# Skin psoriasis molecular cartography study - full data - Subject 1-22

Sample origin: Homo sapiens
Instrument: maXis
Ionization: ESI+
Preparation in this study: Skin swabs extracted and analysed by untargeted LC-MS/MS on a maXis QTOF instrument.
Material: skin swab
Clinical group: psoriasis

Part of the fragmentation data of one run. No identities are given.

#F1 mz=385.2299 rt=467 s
#|Mass|rel. int.
1|385.233|1000
2|383.333|74
3|383.195|127
4|369.278|66
5|309.172|138
6|307.196|94
7|288.134|78
8|269.131|83
9|263.126|113
10|205.128|125
11|155.144|83
12|122.108|81
13|117.066|92
14|113.058|68

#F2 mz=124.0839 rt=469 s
#|Mass|rel. int.
1|124.087|1000
2|124.036|142
3|123.091|96

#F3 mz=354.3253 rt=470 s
#|Mass|rel. int.
1|349.313|51
2|332.303|265
3|331.302|1000
4|314.296|87
5|313.292|356
6|247.235|53
7|226.941|56
8|185.150|61
9|147.086|68
10|133.084|51
11|131.085|106
12|117.075|54
13|99.062|115
14|95.083|53

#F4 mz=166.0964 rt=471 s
#|Mass|rel. int.
1|166.094|1000
2|148.089|67
3|125.104|90
4|125.079|43
5|124.085|149
6|123.090|83
7|120.077|108

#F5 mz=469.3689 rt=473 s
#|Mass|rel. int.
1|469.363|1000
2|452.362|343
3|451.359|695
4|426.382|282
5|257.220|375
6|235.209|469
7|235.169|681
8|217.194|605
9|209.074|338
10|203.179|700
11|201.165|277
12|175.151|549
13|161.136|404
14|141.086|310

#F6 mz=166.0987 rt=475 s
#|Mass|rel. int.
1|166.098|1000
2|151.008|30
3|124.086|116
4|84.045|59

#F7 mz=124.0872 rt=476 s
#|Mass|rel. int.
1|124.145|9
2|124.086|1000
3|124.037|237
4|123.089|44

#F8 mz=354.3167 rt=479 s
#|Mass|rel. int.
1|354.320|696
2|349.314|128
3|333.307|31
4|332.305|219
5|331.302|1000
6|314.291|68
7|313.293|58
8|251.275|50
9|147.083|35
10|131.085|42
11|118.075|63
12|117.074|31
13|95.010|34
14|79.024|34

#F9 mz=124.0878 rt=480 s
#|Mass|rel. int.
1|124.087|1000
2|124.036|146
3|123.091|91

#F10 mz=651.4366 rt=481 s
#|Mass|rel. int.
1|651.444|1000
2|649.474|87
3|649.434|107
4|649.420|78
5|648.448|52
6|648.413|55
7|493.340|53
8|477.340|67
9|383.243|61
10|367.254|61
11|341.305|50
12|185.134|62
13|115.073|47
14|97.068|49

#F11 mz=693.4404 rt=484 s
#|Mass|rel. int.
1|691.510|266
2|691.435|618
3|690.479|161
4|505.352|1000
5|437.208|362
6|421.245|156
7|415.236|161
8|249.111|263
9|246.244|207
10|234.117|195
11|228.143|244
12|227.124|326
13|211.096|309
14|181.121|190

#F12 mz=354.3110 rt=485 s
#|Mass|rel. int.
1|354.315|913
2|332.303|288
3|331.303|1000
4|313.290|181
5|295.287|69
6|147.102|53
7|147.085|95
8|141.114|58
9|137.057|53
10|131.085|82
11|130.075|55
12|117.075|77
13|95.014|62
14|85.050|54

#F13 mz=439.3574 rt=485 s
#|Mass|rel. int.
1|439.351|1000
2|437.329|132
3|423.369|88
4|397.255|86
5|364.325|99
6|253.092|93
7|234.153|86
8|181.090|114
9|175.146|85
10|168.040|99
11|167.078|112
12|163.141|94
13|125.098|107
14|123.119|215

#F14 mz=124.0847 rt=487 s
#|Mass|rel. int.
1|124.087|1000
2|124.038|127
3|123.088|29

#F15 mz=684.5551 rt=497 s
#|Mass|rel. int.
1|684.564|1000
2|668.540|156
3|667.542|146
4|559.683|130
5|416.238|99
6|415.268|101
7|413.267|108
8|279.233|113
9|265.143|108
10|177.112|247
11|134.090|150
12|133.085|306
13|124.085|106
14|89.059|174

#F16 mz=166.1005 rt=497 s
#|Mass|rel. int.
1|166.098|1000
2|148.082|36
3|125.071|137
4|124.909|25
5|124.089|85

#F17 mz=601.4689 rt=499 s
#|Mass|rel. int.
1|601.463|1000
2|599.446|30
3|585.445|18
4|584.482|20
5|580.533|19
6|491.356|18
7|479.290|20
8|269.191|22
9|251.096|18
10|235.133|22
11|231.197|52
12|133.086|24
13|123.037|23
14|89.060|19

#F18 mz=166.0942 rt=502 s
#|Mass|rel. int.
1|166.097|1000
2|164.057|30
3|148.088|76
4|125.064|124
5|124.086|484

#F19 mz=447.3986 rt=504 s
#|Mass|rel. int.
1|447.402|1000
2|418.754|53
3|411.341|140
4|389.296|167
5|385.343|178
6|379.436|140
7|269.245|189
8|264.052|216
9|195.120|920
10|185.078|227
11|169.194|212
12|134.083|201
13|127.143|133
14|109.068|45

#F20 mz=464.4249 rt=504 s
#|Mass|rel. int.
1|462.242|176
2|448.417|129
3|447.449|72
4|447.405|1000
5|407.234|201
6|403.384|237
7|403.356|190
8|393.098|154
9|323.151|111
10|265.110|136
11|195.127|315
12|191.100|125
13|125.069|118
14|99.118|229

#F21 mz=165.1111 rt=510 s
#|Mass|rel. int.
1|165.113|1000
2|125.072|187
3|124.088|841
4|123.088|47

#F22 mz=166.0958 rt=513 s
#|Mass|rel. int.
1|166.098|1000
2|151.011|76
3|150.065|20
4|126.099|32
5|125.087|75
6|124.084|141
7|109.074|35
8|84.043|66

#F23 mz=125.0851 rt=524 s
#|Mass|rel. int.
1|125.084|1000
2|97.079|59

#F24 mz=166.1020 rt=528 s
#|Mass|rel. int.
1|156.032|107
2|148.086|163
3|124.086|1000

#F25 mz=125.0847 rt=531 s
#|Mass|rel. int.
1|125.081|213
2|124.960|8
3|124.087|1000
4|124.037|28

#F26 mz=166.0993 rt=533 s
#|Mass|rel. int.
1|166.096|1000
2|148.085|21
3|140.947|10
4|125.078|26
5|124.087|174
6|122.092|23

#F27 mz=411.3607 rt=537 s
#|Mass|rel. int.
1|411.358|1000
2|409.384|219
3|353.075|80
4|275.260|120
5|215.186|89
6|213.156|85
7|211.049|143
8|187.139|87
9|183.059|90
10|137.141|108
11|125.130|83
12|121.097|85
13|93.073|118
14|85.100|113

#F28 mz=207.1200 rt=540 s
#|Mass|rel. int.
1|207.121|1000
2|167.105|42
3|166.100|113
4|165.113|583
5|165.040|79
6|164.113|74
7|148.091|159
8|124.086|58
9|104.043|66
10|83.058|69

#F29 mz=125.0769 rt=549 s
#|Mass|rel. int.
1|85.025|1000

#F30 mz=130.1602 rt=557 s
#|Mass|rel. int.
1|130.160|1000
2|130.120|120
3|130.097|86
4|130.063|139
5|130.044|76
6|130.024|75
7|129.140|150

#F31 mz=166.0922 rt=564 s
#|Mass|rel. int.
1|155.104|48
2|148.085|444
3|126.073|172
4|125.078|211
5|124.088|1000
6|123.095|100
7|98.069|107

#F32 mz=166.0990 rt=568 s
#|Mass|rel. int.
1|166.097|1000
2|148.089|33
3|125.067|18
4|124.086|146

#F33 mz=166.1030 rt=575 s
#|Mass|rel. int.
1|149.062|56
2|139.129|52
3|125.069|56
4|124.086|1000
5|124.038|60

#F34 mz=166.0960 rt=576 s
#|Mass|rel. int.
1|166.097|1000
2|148.085|25
3|125.066|17
4|124.086|501
5|120.079|25
6|96.079|32

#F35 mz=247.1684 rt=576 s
#|Mass|rel. int.
1|247.165|901
2|218.153|124
3|161.097|168
4|126.107|47
5|124.088|1000

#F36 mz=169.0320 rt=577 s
#|Mass|rel. int.
1|169.030|1000
2|152.000|267
3|151.006|448
4|99.092|202

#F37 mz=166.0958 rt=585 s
#|Mass|rel. int.
1|166.097|1000
2|160.202|31
3|133.980|23
4|125.071|39
5|124.084|112

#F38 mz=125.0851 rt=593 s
#|Mass|rel. int.
1|125.086|1000
2|97.071|72

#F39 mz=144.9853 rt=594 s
#|Mass|rel. int.
1|121.965|1000
2|104.043|164
3|103.957|45
4|102.116|45
